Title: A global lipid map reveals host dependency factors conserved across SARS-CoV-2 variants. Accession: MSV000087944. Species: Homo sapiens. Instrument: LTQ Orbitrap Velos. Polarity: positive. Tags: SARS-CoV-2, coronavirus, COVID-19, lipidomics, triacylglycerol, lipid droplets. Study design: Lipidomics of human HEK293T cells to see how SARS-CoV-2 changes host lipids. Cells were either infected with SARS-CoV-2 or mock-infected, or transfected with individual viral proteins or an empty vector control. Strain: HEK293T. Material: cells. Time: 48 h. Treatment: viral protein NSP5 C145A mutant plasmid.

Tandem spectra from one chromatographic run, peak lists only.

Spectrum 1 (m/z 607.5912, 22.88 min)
large, 30-100%: 551.274 / 572.607 / 589.575 / 590.587 | medium, 5-30%: 299.291 / 301.336 / 346.430 / 348.377 / 495.281 / 537.425

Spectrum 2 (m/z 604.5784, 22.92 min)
large, 30-100%: 264.225 / 299.293 / 345.372 / 569.544 / 586.601 / 587.495 | medium, 5-30%: 282.203 / 347.267 / 562.624 / 574.621

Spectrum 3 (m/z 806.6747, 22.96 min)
large, 30-100%: 392.341 / 415.344 / 788.676 | medium, 5-30%: 364.350 / 418.479 / 420.436 / 421.371 / 422.435 / 665.530 / 748.802

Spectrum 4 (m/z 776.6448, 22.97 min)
large, 30-100%: 184.058 / 733.545 | medium, 5-30%: 185.039 / 186.141 / 635.622 | small, 0-5%: 414.321 / 483.314 / 653.577

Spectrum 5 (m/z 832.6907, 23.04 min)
large, 30-100%: 415.392 / 418.381 / 691.674 / 731.629 / 774.721 / 814.777 | medium, 5-30%: 492.460 / 523.369 / 647.732 / 773.651

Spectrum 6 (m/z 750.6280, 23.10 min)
large, 30-100%: 184.074 | medium, 5-30%: 185.077 / 186.078 / 750.629 | small, 0-5%: 125.000 / 184.102

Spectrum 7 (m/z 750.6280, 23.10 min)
large, 30-100%: 184.019 | medium, 5-30%: 185.050 / 186.016 | small, 0-5%: 567.580 / 732.759

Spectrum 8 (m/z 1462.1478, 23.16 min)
large, 30-100%: 736.493 / 856.678 / 859.391 / 884.661 / 954.682 / 1151.807 / 1174.769 / 1374.505 / 1417.492 / 1444.031

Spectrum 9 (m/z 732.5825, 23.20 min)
large, 30-100%: 392.286 / 393.291 / 394.305 / 591.590 | medium, 5-30%: 339.262 / 340.303 / 341.314 / 365.284 / 590.963 / 714.611

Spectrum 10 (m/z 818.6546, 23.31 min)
large, 30-100%: 184.040 | medium, 5-30%: 185.054 | small, 0-5%: 186.050 / 525.444 / 799.854 / 800.769

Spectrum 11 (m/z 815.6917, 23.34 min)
large, 30-100%: 184.076 | medium, 5-30%: 185.057 / 186.141 / 755.747 / 796.774 / 797.727 | small, 0-5%: 631.627 / 754.784 / 756.695

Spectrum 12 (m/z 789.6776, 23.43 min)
large, 30-100%: 184.076 | medium, 5-30%: 185.079 / 186.044 / 770.797 / 771.762 | small, 0-5%: 505.559 / 579.920 / 665.727
